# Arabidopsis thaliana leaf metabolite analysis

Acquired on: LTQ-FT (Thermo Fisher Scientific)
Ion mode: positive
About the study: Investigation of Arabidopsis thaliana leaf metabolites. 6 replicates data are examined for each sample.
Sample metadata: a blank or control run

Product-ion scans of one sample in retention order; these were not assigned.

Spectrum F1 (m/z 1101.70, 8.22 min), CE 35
mz	I
485.19	0.153
486.23	0.102
607.17	0.075
632.36	0.044
647.26	0.187
648.36	0.088
665.24	1.000
666.27	0.288
891.39	0.052
892.34	0.117
1043.37	0.327
1044.48	0.084
1083.59	0.195
1084.62	0.143

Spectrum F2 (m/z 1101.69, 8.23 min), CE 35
mz	I
485.23	0.149
486.16	0.137
607.38	0.145
632.33	0.062
647.25	0.231
648.32	0.095
665.26	1.000
666.25	0.321
834.19	0.062
892.35	0.179
1043.43	0.426
1044.62	0.074
1083.57	0.272
1084.63	0.150

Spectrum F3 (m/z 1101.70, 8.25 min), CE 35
mz	I
339.18	0.072
485.31	0.115
486.30	0.090
607.25	0.127
647.21	0.197
648.20	0.092
665.27	1.000
666.33	0.313
834.30	0.081
892.38	0.152
1043.38	0.417
1044.46	0.065
1083.58	0.207
1084.51	0.118

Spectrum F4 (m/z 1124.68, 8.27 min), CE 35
mz	I
863.42	0.029
994.53	0.079
995.52	0.048
1037.55	0.040
1038.69	0.035
1061.76	0.023
1065.56	1.000
1066.63	0.627
1067.65	0.225
1095.65	0.047
1096.67	0.025
1105.68	0.251
1106.65	0.157
1107.70	0.070

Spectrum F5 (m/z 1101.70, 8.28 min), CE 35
mz	I
485.20	0.125
486.21	0.111
607.22	0.111
632.29	0.056
647.21	0.248
648.12	0.077
665.24	1.000
666.25	0.259
834.37	0.052
892.32	0.141
1043.44	0.340
1044.52	0.095
1083.57	0.182
1084.61	0.079

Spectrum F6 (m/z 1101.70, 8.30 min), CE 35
mz	I
485.28	0.122
486.33	0.091
607.32	0.075
632.28	0.062
647.27	0.191
648.30	0.071
665.26	1.000
666.29	0.284
891.55	0.059
892.40	0.101
1043.42	0.297
1044.48	0.067
1083.51	0.225
1084.65	0.127

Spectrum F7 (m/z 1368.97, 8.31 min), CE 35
mz	I
1123.48	0.116
1147.28	0.168
1230.73	0.114
1232.18	0.336
1233.62	0.049
1267.24	0.201
1299.28	0.354
1314.11	0.171
1319.14	0.965
1321.04	1.000
1328.24	0.456
1332.20	0.069
1333.08	0.374

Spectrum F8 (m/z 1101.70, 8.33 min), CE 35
mz	I
485.26	0.139
486.30	0.116
607.28	0.093
632.27	0.056
647.20	0.240
648.23	0.077
665.26	1.000
666.33	0.280
891.59	0.066
892.41	0.092
1043.40	0.391
1044.38	0.094
1083.54	0.189
1084.61	0.127

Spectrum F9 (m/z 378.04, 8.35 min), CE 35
mz	I
307.95	0.049
308.97	0.137
309.92	1.000
310.98	0.117

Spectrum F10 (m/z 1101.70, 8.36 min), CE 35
mz	I
339.33	0.071
485.21	0.146
486.20	0.126
607.36	0.111
647.27	0.223
648.41	0.086
665.23	1.000
666.32	0.220
745.31	0.051
892.45	0.164
1043.36	0.415
1044.56	0.109
1083.58	0.247
1084.59	0.142

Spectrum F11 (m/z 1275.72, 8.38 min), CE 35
mz	I
896.31	0.273
899.09	0.241
900.83	0.106
1047.26	0.259
1139.49	0.430
1176.82	0.078
1181.36	0.119
1193.45	0.275
1207.50	0.083
1228.87	0.092
1232.90	0.124
1235.03	1.000
1242.66	0.491
1254.93	0.456

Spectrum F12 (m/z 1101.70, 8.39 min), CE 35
mz	I
485.24	0.118
486.20	0.100
607.29	0.090
632.24	0.050
647.27	0.175
648.28	0.065
665.22	1.000
666.29	0.307
891.37	0.066
892.35	0.117
1043.43	0.419
1044.49	0.075
1083.61	0.210
1084.67	0.115

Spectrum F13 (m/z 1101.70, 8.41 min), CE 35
mz	I
339.33	0.055
485.26	0.149
486.22	0.123
607.26	0.074
647.27	0.192
648.31	0.078
665.26	1.000
666.34	0.251
891.56	0.048
892.43	0.120
1043.41	0.296
1044.54	0.081
1083.64	0.199
1084.69	0.141

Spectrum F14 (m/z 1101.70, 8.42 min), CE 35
mz	I
485.27	0.107
486.28	0.111
607.18	0.080
632.35	0.054
647.24	0.223
648.24	0.081
665.28	1.000
666.33	0.298
891.35	0.059
892.30	0.153
1043.38	0.297
1044.70	0.077
1083.56	0.198
1084.55	0.105

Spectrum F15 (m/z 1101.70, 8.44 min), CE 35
mz	I
339.21	0.070
485.29	0.143
486.25	0.104
607.26	0.088
647.21	0.220
648.25	0.059
665.24	1.000
666.35	0.311
834.31	0.062
892.30	0.150
1043.39	0.326
1044.42	0.087
1083.59	0.194
1084.70	0.192

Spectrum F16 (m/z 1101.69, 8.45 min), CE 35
mz	I
339.22	0.056
485.21	0.122
486.08	0.104
504.22	0.053
607.28	0.110
647.28	0.215
648.29	0.067
665.27	1.000
666.34	0.228
892.33	0.138
1043.36	0.353
1044.50	0.072
1083.53	0.242
1084.57	0.111

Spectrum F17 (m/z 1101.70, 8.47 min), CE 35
mz	I
339.20	0.058
485.42	0.159
486.30	0.074
607.33	0.098
632.28	0.049
647.29	0.181
648.28	0.047
665.25	1.000
666.23	0.283
892.47	0.134
1043.47	0.295
1044.57	0.071
1083.56	0.232
1084.64	0.106

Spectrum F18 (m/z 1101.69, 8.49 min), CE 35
mz	I
339.26	0.056
485.20	0.145
486.29	0.126
607.28	0.108
647.26	0.230
648.26	0.067
665.23	1.000
666.36	0.238
834.28	0.058
891.68	0.062
892.42	0.160
1043.43	0.362
1083.56	0.236
1084.67	0.123

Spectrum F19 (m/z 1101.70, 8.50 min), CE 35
mz	I
339.28	0.063
485.28	0.116
486.25	0.100
607.33	0.091
647.29	0.223
648.23	0.082
665.27	1.000
666.39	0.249
834.37	0.046
892.39	0.162
1043.45	0.312
1044.46	0.086
1083.60	0.221
1084.64	0.145

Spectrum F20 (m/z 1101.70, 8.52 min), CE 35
mz	I
339.30	0.062
485.26	0.110
486.32	0.093
607.25	0.125
647.18	0.191
648.33	0.078
665.27	1.000
666.29	0.347
834.06	0.042
892.28	0.127
1043.44	0.343
1044.48	0.122
1083.63	0.216
1084.67	0.090

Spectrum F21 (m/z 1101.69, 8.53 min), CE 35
mz	I
339.14	0.058
485.34	0.113
486.25	0.112
607.29	0.081
647.25	0.167
648.31	0.076
665.25	1.000
666.36	0.293
891.34	0.071
892.45	0.150
1043.42	0.355
1044.45	0.079
1083.59	0.239
1084.64	0.131

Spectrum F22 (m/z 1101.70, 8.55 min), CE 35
mz	I
485.31	0.141
486.27	0.100
504.21	0.059
607.30	0.099
647.27	0.209
648.28	0.055
665.29	1.000
666.32	0.299
891.34	0.059
892.36	0.142
1043.40	0.329
1044.49	0.054
1083.54	0.213
1084.72	0.121

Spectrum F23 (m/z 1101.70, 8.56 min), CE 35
mz	I
339.24	0.055
485.25	0.120
486.34	0.104
607.20	0.090
647.22	0.193
648.21	0.073
665.31	1.000
666.39	0.291
834.35	0.063
892.34	0.122
1043.38	0.383
1044.54	0.086
1083.58	0.230
1084.60	0.141

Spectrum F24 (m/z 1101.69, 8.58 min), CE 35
mz	I
485.23	0.138
486.18	0.093
504.27	0.051
607.23	0.130
647.25	0.214
648.30	0.072
665.24	1.000
666.38	0.249
891.32	0.057
892.41	0.119
1043.36	0.307
1044.32	0.106
1083.52	0.242
1084.67	0.111

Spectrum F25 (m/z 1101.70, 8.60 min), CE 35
mz	I
339.34	0.073
485.18	0.125
486.23	0.099
607.30	0.073
647.30	0.216
648.31	0.064
665.28	1.000
666.39	0.290
745.30	0.061
892.40	0.132
1043.45	0.336
1044.62	0.098
1083.54	0.243
1084.56	0.131

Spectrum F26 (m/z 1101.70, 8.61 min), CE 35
mz	I
339.28	0.054
485.22	0.138
486.27	0.106
607.33	0.111
647.28	0.202
648.33	0.065
665.22	1.000
666.28	0.230
891.31	0.035
892.41	0.135
1043.46	0.348
1044.61	0.068
1083.51	0.188
1084.54	0.116

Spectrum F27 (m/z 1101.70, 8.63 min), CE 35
mz	I
339.12	0.051
485.27	0.141
486.22	0.082
607.23	0.085
647.23	0.195
648.31	0.061
665.30	1.000
666.37	0.289
891.41	0.054
892.33	0.119
1043.42	0.316
1044.50	0.067
1083.49	0.172
1084.56	0.108

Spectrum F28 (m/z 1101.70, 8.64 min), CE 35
mz	I
485.33	0.114
486.24	0.098
504.29	0.064
607.22	0.095
647.26	0.200
648.19	0.080
665.24	1.000
666.35	0.292
891.33	0.051
892.27	0.123
1043.41	0.273
1044.54	0.108
1083.48	0.204
1084.66	0.128

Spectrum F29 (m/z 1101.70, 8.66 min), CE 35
mz	I
339.12	0.060
485.33	0.111
486.25	0.102
607.30	0.085
647.20	0.210
648.24	0.088
665.29	1.000
666.25	0.308
834.30	0.060
892.38	0.144
1043.42	0.363
1044.51	0.080
1083.55	0.263
1084.62	0.125

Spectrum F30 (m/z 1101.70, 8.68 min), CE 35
mz	I
485.24	0.139
486.37	0.106
607.32	0.115
647.26	0.200
648.26	0.061
665.31	1.000
666.29	0.283
834.35	0.045
891.62	0.064
892.37	0.128
1043.38	0.379
1044.44	0.085
1083.51	0.215
1084.58	0.112

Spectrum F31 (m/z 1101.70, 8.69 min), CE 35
mz	I
485.28	0.183
486.31	0.105
607.29	0.060
647.18	0.223
648.29	0.075
665.29	1.000
666.32	0.271
834.34	0.067
891.60	0.079
892.38	0.113
1043.38	0.330
1044.54	0.070
1083.53	0.216
1084.56	0.114

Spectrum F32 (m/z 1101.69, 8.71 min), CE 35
mz	I
339.23	0.051
485.24	0.156
486.21	0.077
607.28	0.060
647.29	0.221
648.22	0.071
665.24	1.000
666.24	0.258
891.77	0.072
892.47	0.118
1043.40	0.376
1044.50	0.068
1083.56	0.223
1084.57	0.081

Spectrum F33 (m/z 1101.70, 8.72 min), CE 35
mz	I
485.26	0.123
486.26	0.094
514.20	0.041
607.34	0.096
647.27	0.234
648.42	0.068
665.25	1.000
666.23	0.237
834.48	0.043
892.45	0.147
1043.46	0.306
1044.44	0.068
1083.60	0.209
1084.69	0.116

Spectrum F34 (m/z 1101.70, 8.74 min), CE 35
mz	I
485.27	0.126
486.29	0.079
607.27	0.117
632.35	0.056
647.34	0.199
648.34	0.081
665.28	1.000
666.24	0.312
859.49	0.062
892.48	0.119
1043.47	0.390
1044.59	0.080
1083.59	0.215
1084.69	0.131

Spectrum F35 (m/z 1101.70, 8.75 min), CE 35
mz	I
485.29	0.143
486.22	0.099
607.25	0.087
647.33	0.191
648.28	0.069
665.25	1.000
666.33	0.246
834.36	0.058
891.62	0.068
892.43	0.131
1043.41	0.344
1044.57	0.109
1083.46	0.253
1084.62	0.142

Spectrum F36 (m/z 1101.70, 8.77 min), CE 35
mz	I
339.17	0.060
485.21	0.134
486.18	0.108
607.25	0.085
647.26	0.161
648.42	0.096
665.20	1.000
666.37	0.257
834.30	0.055
892.46	0.152
1043.42	0.343
1044.36	0.077
1083.58	0.211
1084.69	0.105

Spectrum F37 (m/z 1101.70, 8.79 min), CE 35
mz	I
339.22	0.052
485.26	0.131
486.24	0.101
536.19	0.050
607.19	0.092
647.22	0.196
648.29	0.084
665.26	1.000
666.27	0.238
892.31	0.132
1043.40	0.314
1044.54	0.087
1083.53	0.214
1084.67	0.106

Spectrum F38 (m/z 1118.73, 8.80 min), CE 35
mz	I
892.64	0.023
1043.39	0.038
1079.28	0.021
1083.76	0.032
1084.46	0.027
1098.83	0.024
1099.63	0.039
1100.85	0.181
1101.50	1.000

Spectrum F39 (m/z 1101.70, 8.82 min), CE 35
mz	I
339.14	0.052
485.32	0.143
486.31	0.109
607.24	0.087
647.22	0.198
648.35	0.077
665.26	1.000
666.33	0.282
834.42	0.061
892.34	0.140
1043.32	0.312
1044.46	0.127
1083.53	0.233
1084.57	0.110

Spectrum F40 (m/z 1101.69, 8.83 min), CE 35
mz	I
485.27	0.124
486.18	0.108
504.21	0.044
607.25	0.112
647.26	0.230
648.28	0.070
665.23	1.000
666.26	0.224
891.70	0.073
892.47	0.127
1043.42	0.308
1044.51	0.057
1083.59	0.194
1084.69	0.095

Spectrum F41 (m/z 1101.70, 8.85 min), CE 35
mz	I
485.24	0.118
486.16	0.107
607.30	0.089
647.28	0.238
648.26	0.056
665.27	1.000
666.39	0.276
859.27	0.071
891.51	0.080
892.38	0.169
1043.38	0.383
1044.45	0.096
1083.66	0.255
1084.65	0.135

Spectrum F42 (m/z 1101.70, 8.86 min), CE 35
mz	I
339.03	0.057
485.30	0.163
486.26	0.110
607.33	0.102
647.25	0.216
648.37	0.079
665.27	1.000
666.24	0.251
891.32	0.058
892.34	0.151
1043.39	0.365
1044.48	0.057
1083.52	0.230
1084.59	0.096

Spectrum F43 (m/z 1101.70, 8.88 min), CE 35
mz	I
485.21	0.116
486.24	0.094
607.22	0.079
632.28	0.048
647.29	0.243
648.27	0.070
665.25	1.000
666.26	0.232
834.52	0.050
891.36	0.049
892.26	0.137
1043.42	0.305
1083.58	0.256
1084.52	0.096

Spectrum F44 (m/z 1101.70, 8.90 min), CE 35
mz	I
339.21	0.068
485.22	0.140
486.21	0.139
607.21	0.094
647.26	0.310
648.24	0.102
665.24	1.000
666.24	0.308
834.34	0.065
892.41	0.138
1043.39	0.382
1044.55	0.100
1083.57	0.290
1084.56	0.104

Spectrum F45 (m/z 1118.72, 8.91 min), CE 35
mz	I
666.30	0.036
986.08	0.023
1043.42	0.044
1083.56	0.060
1089.49	0.030
1098.37	0.027
1099.48	0.023
1100.81	0.082
1101.55	1.000

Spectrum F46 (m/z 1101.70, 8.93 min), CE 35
mz	I
339.16	0.060
485.27	0.143
486.19	0.108
607.28	0.093
647.21	0.174
648.33	0.061
665.25	1.000
666.32	0.263
891.67	0.091
892.45	0.121
1043.41	0.284
1044.51	0.084
1083.54	0.188
1084.71	0.104

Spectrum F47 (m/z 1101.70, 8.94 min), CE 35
mz	I
339.13	0.058
485.24	0.119
486.24	0.077
607.31	0.118
632.41	0.063
647.24	0.244
665.25	1.000
666.23	0.226
891.65	0.102
892.41	0.131
1043.35	0.307
1044.43	0.079
1083.54	0.237
1084.57	0.129

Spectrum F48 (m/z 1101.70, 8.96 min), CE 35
mz	I
339.14	0.065
485.44	0.132
486.32	0.092
607.30	0.123
632.27	0.054
647.27	0.199
648.37	0.052
665.25	1.000
666.29	0.243
892.31	0.139
1043.35	0.346
1044.53	0.080
1083.58	0.198
1084.54	0.128

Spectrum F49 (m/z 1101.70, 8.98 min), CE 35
mz	I
339.18	0.060
485.19	0.146
486.26	0.110
607.23	0.089
647.32	0.232
648.42	0.082
665.25	1.000
666.29	0.294
891.62	0.058
892.44	0.142
1043.40	0.287
1044.51	0.119
1083.63	0.311
1084.68	0.102

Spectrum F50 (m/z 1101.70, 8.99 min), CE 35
mz	I
339.20	0.074
485.27	0.117
486.28	0.103
607.24	0.075
647.27	0.214
648.26	0.070
665.31	1.000
666.25	0.215
834.22	0.067
892.34	0.143
1043.40	0.346
1044.42	0.059
1083.59	0.214
1084.66	0.087

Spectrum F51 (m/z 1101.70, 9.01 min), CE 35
mz	I
339.30	0.057
485.26	0.120
486.15	0.110
607.41	0.092
647.26	0.224
665.24	1.000
666.34	0.233
859.23	0.058
891.65	0.065
892.42	0.125
1043.41	0.371
1044.48	0.079
1083.54	0.234
1084.68	0.124

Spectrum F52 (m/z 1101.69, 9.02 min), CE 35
mz	I
339.18	0.052
485.34	0.132
486.33	0.092
607.31	0.072
647.21	0.204
648.34	0.061
665.20	1.000
666.22	0.247
834.27	0.046
892.35	0.131
1043.40	0.328
1044.38	0.110
1083.62	0.197
1084.66	0.101

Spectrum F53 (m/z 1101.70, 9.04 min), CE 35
mz	I
339.32	0.047
485.35	0.142
486.22	0.085
607.36	0.091
647.24	0.187
648.37	0.080
665.25	1.000
666.25	0.250
745.42	0.049
892.41	0.127
1043.45	0.294
1044.56	0.085
1083.49	0.202
1084.60	0.108

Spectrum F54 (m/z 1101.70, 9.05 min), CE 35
mz	I
339.27	0.055
485.28	0.134
486.28	0.127
607.33	0.087
647.33	0.236
648.47	0.069
665.30	1.000
666.34	0.302
891.61	0.041
892.36	0.136
1043.44	0.330
1044.49	0.083
1083.57	0.215
1084.67	0.129

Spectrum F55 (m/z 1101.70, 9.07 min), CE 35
mz	I
339.19	0.059
485.30	0.152
486.30	0.122
504.26	0.059
607.34	0.081
647.24	0.221
648.33	0.096
665.27	1.000
666.28	0.286
892.35	0.135
1043.41	0.331
1044.49	0.090
1083.57	0.197
1084.66	0.118

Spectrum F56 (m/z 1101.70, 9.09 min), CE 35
mz	I
485.30	0.111
486.24	0.105
607.38	0.106
647.32	0.225
648.40	0.069
665.26	1.000
666.26	0.294
834.25	0.054
891.44	0.062
892.31	0.107
1043.43	0.325
1044.58	0.113
1083.49	0.180
1084.64	0.119

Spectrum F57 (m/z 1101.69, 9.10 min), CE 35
mz	I
485.20	0.135
486.24	0.088
504.10	0.066
607.30	0.106
632.33	0.063
647.23	0.253
648.34	0.063
665.23	1.000
666.27	0.293
892.33	0.141
1043.43	0.362
1044.57	0.097
1083.56	0.230
1084.72	0.127

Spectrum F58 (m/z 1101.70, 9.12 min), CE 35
mz	I
339.12	0.068
485.32	0.116
486.34	0.072
607.15	0.087
647.28	0.212
648.33	0.068
665.28	1.000
666.26	0.354
891.55	0.083
892.30	0.136
1043.35	0.390
1044.44	0.090
1083.58	0.215
1084.57	0.164

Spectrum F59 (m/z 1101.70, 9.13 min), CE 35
mz	I
339.31	0.055
485.30	0.158
486.27	0.092
607.38	0.073
647.27	0.200
648.42	0.100
665.29	1.000
666.27	0.337
891.46	0.053
892.44	0.123
1043.41	0.377
1044.46	0.069
1083.53	0.263
1084.69	0.105

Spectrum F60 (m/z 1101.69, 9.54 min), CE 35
mz	I
339.12	0.048
485.25	0.115
486.24	0.072
607.29	0.070
632.28	0.052
647.27	0.196
648.34	0.051
665.31	1.000
666.40	0.256
892.35	0.096
1043.38	0.330
1044.57	0.065
1083.51	0.214
1084.66	0.108
